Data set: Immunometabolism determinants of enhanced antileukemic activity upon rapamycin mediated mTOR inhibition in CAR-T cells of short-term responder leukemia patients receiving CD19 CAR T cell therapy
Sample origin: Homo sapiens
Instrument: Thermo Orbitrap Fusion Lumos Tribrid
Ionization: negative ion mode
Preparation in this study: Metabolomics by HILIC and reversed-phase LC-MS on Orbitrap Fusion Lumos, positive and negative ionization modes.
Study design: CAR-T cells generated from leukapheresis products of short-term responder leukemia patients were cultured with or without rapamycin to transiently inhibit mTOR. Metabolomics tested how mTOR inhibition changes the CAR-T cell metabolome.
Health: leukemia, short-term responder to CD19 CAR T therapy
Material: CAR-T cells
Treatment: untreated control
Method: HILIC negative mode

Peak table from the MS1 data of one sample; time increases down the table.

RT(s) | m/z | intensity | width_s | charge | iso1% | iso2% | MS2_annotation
3 | 134.895 | 2.3e6 | 1 | - | - | - |
4 | 141.017 | 2.2e7 | 4 | - | - | - |
4 | 255.233 | 1.2e7 | 4 | 1 | 18 | 1 |
4 | 101.061 | 2.1e6 | 2 | 1 | 6 | - | C5H9O2-
4 | 87.045 | 1.3e6 | 2 | - | - | - |
4 | 337.236 | 1.3e6 | 3 | 1 | 19 | - |
4 | 223.020 | 1.0e6 | 3 | - | - | - |
4 | 73.030 | 9.7e5 | 3 | - | - | - |
4 | 305.023 | 8.3e5 | 3 | 1 | 7 | - |
4 | 248.973 | 8.0e5 | 13 | - | - | - |
4 | 227.202 | 7.8e5 | 3 | 1 | 14 | - |
4 | 121.044 | 6.0e5 | 12 | - | - | - |
4 | 283.264 | 1.5e7 | 6 | 1 | 19 | 2 |
4 | 158.939 | 6.0e6 | 2 | - | - | - |
4 | 365.267 | 1.4e6 | 3 | 1 | 23 | - |
5 | 143.991 | 5.6e5 | 22 | - | - | - |
7 | 146.966 | 2.0e6 | 14 | - | - | - |
7 | 117.929 | 1.5e6 | 4 | - | - | - |
7 | 155.002 | 1.5e6 | 5 | - | - | - |
7 | 73.029 | 8.1e5 | 52 | - | - | - |
8 | 158.939 | 6.7e6 | 5 | - | - | - |
8 | 114.934 | 6.7e5 | 56 | - | - | - |
9 | 117.929 | 1.5e6 | 8 | - | - | - |
9 | 217.003 | 1.1e6 | 13 | 1 | 7 | - |
11 | 75.009 | 5.8e5 | 58 | - | - | - |
11 | 96.970 | 3.6e6 | 13 | - | - | - |
11 | 78.959 | 1.6e6 | 13 | - | - | - |
12 | 155.002 | 1.7e6 | 5 | - | - | - |
14 | 155.002 | 1.8e6 | 2 | - | - | - |
16 | 158.939 | 7.0e6 | 5 | - | - | - |
16 | 141.017 | 5.5e6 | 2 | - | - | - |
18 | 117.929 | 1.2e6 | 6 | - | - | - |
19 | 158.939 | 7.1e6 | 3 | - | - | - |
23 | 117.929 | 1.3e6 | 2 | - | - | - |
23 | 146.966 | 9.4e5 | 29 | - | - | - |
25 | 158.939 | 7.6e6 | 5 | - | - | - |
25 | 134.047 | 1.1e6 | 23 | - | - | - | Adenine, C5H5N5 [M-H]-
28 | 158.939 | 7.9e6 | 3 | - | - | - |
28 | 155.002 | 1.9e6 | 5 | 1 | 3 | - |
28 | 102.010 | 1.3e6 | 2 | - | - | - |
28 | 85.004 | 1.3e6 | 2 | - | - | - | C2HN2O2-
30 | 155.002 | 1.8e6 | 2 | 1 | 3 | - |
31 | 134.895 | 6.1e5 | 13 | - | - | - |
32 | 159.939 | 9.7e5 | 30 | - | - | - |
33 | 134.047 | 1.0e6 | 8 | - | - | - | Adenine, C5H5N5 [M-H]-
34 | 155.002 | 1.9e6 | 6 | - | - | - |
36 | 158.939 | 8.7e6 | 6 | - | - | - |
36 | 134.047 | 1.0e6 | 3 | - | - | - | Adenine, C5H5N5 [M-H]-
38 | 117.929 | 1.3e6 | 8 | - | - | - |
38 | 158.939 | 9.3e6 | 3 | - | - | - |
38 | 134.895 | 5.3e5 | 11 | - | - | - |
39 | 155.002 | 1.8e6 | 3 | - | - | - |
39 | 134.047 | 1.1e6 | 5 | - | - | - | Adenine, C5H5N5 [M-H]-
41 | 155.002 | 1.8e6 | 4 | - | - | - |
43 | 134.047 | 1.2e6 | 2 | - | - | - | Adenine, C5H5N5 [M-H]-
43 | 159.939 | 1.2e6 | 9 | - | - | - |
44 | 117.929 | 1.3e6 | 5 | - | - | - |
44 | 141.017 | 3.1e6 | 4 | - | - | - |
46 | 119.017 | 1.1e6 | 57 | - | - | - |
46 | 298.943 | 2.1e6 | 3 | 1 | 4 | 4 |
46 | 134.047 | 1.2e6 | 5 | - | - | - | Adenine, C5H5N5 [M-H]-
47 | 159.939 | 1.3e6 | 6 | - | - | - |
50 | 112.986 | 1.2e7 | 68 | 1 | 2 | - | C2F3O2-
52 | 134.895 | 5.2e5 | 9 | - | - | - |
54 | 159.939 | 1.2e6 | 3 | - | - | - |
54 | 158.939 | 1.1e7 | 15 | - | - | - |
54 | 85.004 | 1.3e6 | 10 | - | - | - | C2HN2O2-
54 | 93.009 | 7.8e5 | 6 | - | - | - | C4HN2O-
55 | 155.002 | 1.9e6 | 20 | - | - | - |
56 | 134.047 | 1.4e6 | 10 | - | - | - | Adenine, C5H5N5 [M-H]-
56 | 337.205 | 5.9e5 | 3 | 1 | 19 | - |
56 | 279.163 | 5.7e5 | 4 | 1 | 13 | - |
57 | 473.283 | 4.8e6 | 4 | 1 | 31 | 5 | C28H42O4P-
57 | 265.148 | 5.4e6 | 4 | 1 | 12 | 4 |
58 | 149.010 | 3.8e6 | 2 | - | - | - |
58 | 465.304 | 1.6e6 | 4 | 1 | 31 | - |
58 | 683.584 | 6.3e5 | 4 | 1 | 43 | 11 |
58 | 353.200 | 5.2e5 | 4 | 1 | 17 | - |
59 | 459.231 | 1.4e6 | 4 | 1 | 30 | 5 |
60 | 165.041 | 2.1e7 | 6 | 1 | 4 | 7 |
60 | 313.078 | 1.3e7 | 7 | 1 | 21 | 13 |
60 | 91.022 | 4.7e6 | 4 | 1 | 3 | 4 |
60 | 166.040 | 2.1e6 | 6 | 1 | 7 | 4 |
60 | 93.001 | 1.9e6 | 7 | - | - | - |
60 | 74.991 | 1.5e6 | 7 | - | - | - |
60 | 75.962 | 5.4e5 | 6 | - | - | - |
60 | 695.312 | 2.8e7 | 4 | 1 | 37 | 8 |
60 | 239.060 | 2.7e7 | 9 | - | - | - | C8H15O6S-
60 | 223.028 | 2.1e7 | 9 | - | - | - |
60 | 240.060 | 3.5e6 | 6 | 1 | 8 | - |
60 | 224.028 | 2.6e6 | 9 | 1 | 8 | 7 |
60 | 225.025 | 2.0e6 | 6 | - | - | - |
60 | 77.258 | 8.1e5 | 4 | - | - | - |
60 | 179.038 | 5.9e5 | 62 | - | - | - | C6H11O4S-
61 | 241.057 | 2.8e6 | 9 | - | - | - |
61 | 678.297 | 1.2e6 | 4 | 1 | 36 | 8 |
61 | 158.939 | 9.2e6 | 4 | - | - | - |
61 | 299.026 | 1.3e6 | 6 | - | - | - |
61 | 250.145 | 7.1e5 | 4 | 1 | 14 | - |
62 | 225.008 | 6.0e5 | 6 | - | - | - |
62 | 339.200 | 2.3e7 | 4 | 1 | 21 | 4 |
62 | 304.065 | 1.3e6 | 4 | 1 | 16 | - |
63 | 325.184 | 6.0e7 | 3 | 1 | 20 | 4 |
63 | 297.047 | 3.7e6 | 7 | 1 | 18 | 13 |
63 | 671.268 | 9.7e5 | 5 | 1 | 37 | 34 |
63 | 233.155 | 9.5e5 | 4 | 1 | 18 | - |
64 | 311.169 | 8.1e7 | 3 | 1 | 19 | 4 | C17H27O3S-
64 | 373.045 | 1.6e6 | 6 | 1 | 27 | 15 |
64 | 183.012 | 9.9e5 | 3 | - | - | - |
64 | 741.354 | 8.4e5 | 4 | 1 | 48 | 9 |
64 | 73.030 | 8.3e5 | 6 | - | - | - |
64 | 369.051 | 7.8e5 | 2 | - | - | - |
64 | 706.636 | 7.7e5 | 3 | 1 | 50 | - |
64 | 583.187 | 7.6e5 | 3 | 1 | 26 | - |
64 | 297.153 | 2.1e7 | 3 | 1 | 17 | 4 | C16H25O3S-
64 | 653.302 | 1.4e6 | 3 | 1 | 36 | 9 |
64 | 119.035 | 1.3e6 | 62 | - | - | - |
64 | 501.416 | 1.1e6 | 3 | 1 | 27 | - |
64 | 535.187 | 7.5e5 | 3 | 1 | 24 | - |
64 | 371.066 | 6.4e5 | 8 | 1 | 32 | 19 |
65 | 473.385 | 2.6e6 | 3 | 1 | 29 | 6 | C27H53O6-
65 | 89.024 | 1.3e6 | 60 | - | - | - | C3H5O3-
65 | 596.526 | 1.2e6 | 3 | 1 | 37 | 15 |
65 | 323.169 | 5.3e5 | 3 | 1 | 19 | - |
65 | 158.939 | 1.3e7 | 7 | - | - | - |
65 | 367.358 | 3.4e6 | 3 | 1 | 27 | - |
65 | 445.354 | 3.3e6 | 3 | 1 | 28 | - |
65 | 393.374 | 2.5e6 | 3 | 1 | 24 | - |
65 | 219.103 | 1.5e6 | 3 | 1 | 14 | - |
65 | 395.390 | 1.1e6 | 3 | 1 | 24 | - |
65 | 526.260 | 8.4e5 | 7 | 1 | 38 | - |
65 | 536.505 | 8.4e5 | 4 | 1 | 35 | - |
66 | 400.307 | 1.9e7 | 5 | 1 | 25 | 3 |
66 | 365.342 | 7.0e6 | 3 | 1 | 26 | - | C24H45O2-
66 | 339.327 | 2.4e6 | 3 | 1 | 26 | - |
66 | 353.343 | 5.4e5 | 3 | 1 | 33 | - |
66 | 363.327 | 5.3e5 | 3 | - | - | - |
66 | 325.311 | 5.2e5 | 4 | - | - | - |
66 | 417.322 | 2.5e8 | 5 | 1 | 26 | 4 | C23H45O6-
66 | 311.296 | 3.2e6 | 3 | 1 | 23 | - |
66 | 337.311 | 1.6e6 | 3 | 1 | 24 | - |
66 | 403.307 | 1.3e6 | 5 | 1 | 27 | - |
66 | 333.280 | 6.4e5 | 3 | 1 | 22 | - |
67 | 331.264 | 2.9e6 | 3 | 1 | 26 | - |
67 | 309.280 | 1.4e6 | 4 | 1 | 25 | - |
67 | 239.129 | 9.8e5 | 3 | 1 | 13 | - |
67 | 307.264 | 9.4e5 | 3 | 1 | 27 | - |
67 | 297.280 | 9.0e5 | 4 | 1 | 27 | - |
68 | 283.264 | 1.5e8 | 3 | 1 | 20 | 2 | C18H35O2-
68 | 281.249 | 1.1e7 | 3 | 1 | 18 | 8 |
68 | 303.233 | 6.5e6 | 3 | 1 | 21 | 2 |
68 | 641.573 | 4.6e6 | 3 | 1 | 43 | 11 |
68 | 269.249 | 2.9e6 | 3 | 1 | 18 | - | C17H33O2-
68 | 329.249 | 2.4e6 | 3 | 1 | 20 | - |
68 | 213.964 | 2.3e6 | 7 | 1 | 7 | 11 | C7H4NO3S2-
68 | 327.233 | 2.1e6 | 3 | 1 | 25 | - |
68 | 305.249 | 2.0e6 | 3 | 1 | 22 | - |
68 | 372.276 | 1.3e6 | 5 | 1 | 20 | - |
68 | 261.134 | 7.3e5 | 4 | - | - | - |
68 | 255.233 | 9.3e7 | 3 | 1 | 17 | 2 |
68 | 389.291 | 2.8e7 | 5 | 1 | 24 | 3 |
68 | 393.278 | 5.6e6 | 7 | 1 | 23 | 27 |
68 | 613.542 | 4.9e6 | 2 | 1 | 37 | 9 | C37H73O6-
68 | 279.233 | 1.8e6 | 3 | 1 | 17 | - |
68 | 117.929 | 1.6e6 | 20 | - | - | - |
68 | 311.259 | 1.3e6 | 4 | 1 | 19 | - |
68 | 251.096 | 1.0e6 | 6 | - | - | - |
68 | 365.267 | 9.9e5 | 5 | 1 | 22 | - |
68 | 253.217 | 9.2e5 | 3 | - | - | - |
68 | 73.029 | 8.5e5 | 2 | - | - | - |
68 | 365.246 | 6.5e5 | 5 | 1 | 24 | 47 |
68 | 301.217 | 6.0e5 | 3 | 1 | 25 | - |
68 | 669.164 | 6.0e5 | 4 | 1 | 30 | - |
68 | 385.046 | 5.8e5 | 3 | - | - | - |
68 | 339.290 | 5.3e5 | 5 | - | - | - |
68 | 267.233 | 5.2e5 | 3 | - | - | - |
69 | 431.301 | 6.4e6 | 3 | 1 | 24 | - | C23H43O7-
69 | 241.217 | 1.7e6 | 3 | 1 | 18 | - |
69 | 227.202 | 1.6e6 | 3 | 1 | 17 | - |
69 | 119.035 | 1.3e6 | 92 | - | - | - |
69 | 114.934 | 1.0e6 | 10 | - | - | - |
69 | 211.098 | 7.9e5 | 5 | - | - | - |
69 | 353.153 | 6.1e5 | 4 | - | - | - |
69 | 276.070 | 5.4e5 | 5 | - | - | - |
69 | 297.243 | 6.2e6 | 4 | 1 | 21 | - |
69 | 239.093 | 2.7e6 | 3 | 1 | 14 | - |
69 | 653.302 | 2.5e6 | 3 | 1 | 33 | 10 |
69 | 151.113 | 2.3e6 | 3 | 1 | 12 | - |
69 | 283.228 | 2.0e6 | 3 | 1 | 20 | - |
69 | 195.103 | 1.4e6 | 3 | 1 | 11 | - |
69 | 225.062 | 1.4e6 | 3 | - | - | - |
69 | 337.237 | 7.1e5 | 4 | - | - | - |
69 | 414.287 | 6.0e5 | 4 | - | - | - |
70 | 116.929 | 1.9e7 | 10 | - | - | - |
70 | 473.218 | 6.8e6 | 3 | 1 | 32 | 6 |
70 | 269.212 | 6.6e6 | 3 | 1 | 17 | - | C16H29O3-
70 | 165.041 | 5.0e6 | 3 | 1 | 3 | 7 |
70 | 255.197 | 2.2e6 | 2 | 1 | 14 | - |
70 | 117.929 | 2.1e6 | 2 | 1 | 7 | - |
70 | 446.150 | 2.1e6 | 3 | 1 | 17 | - |
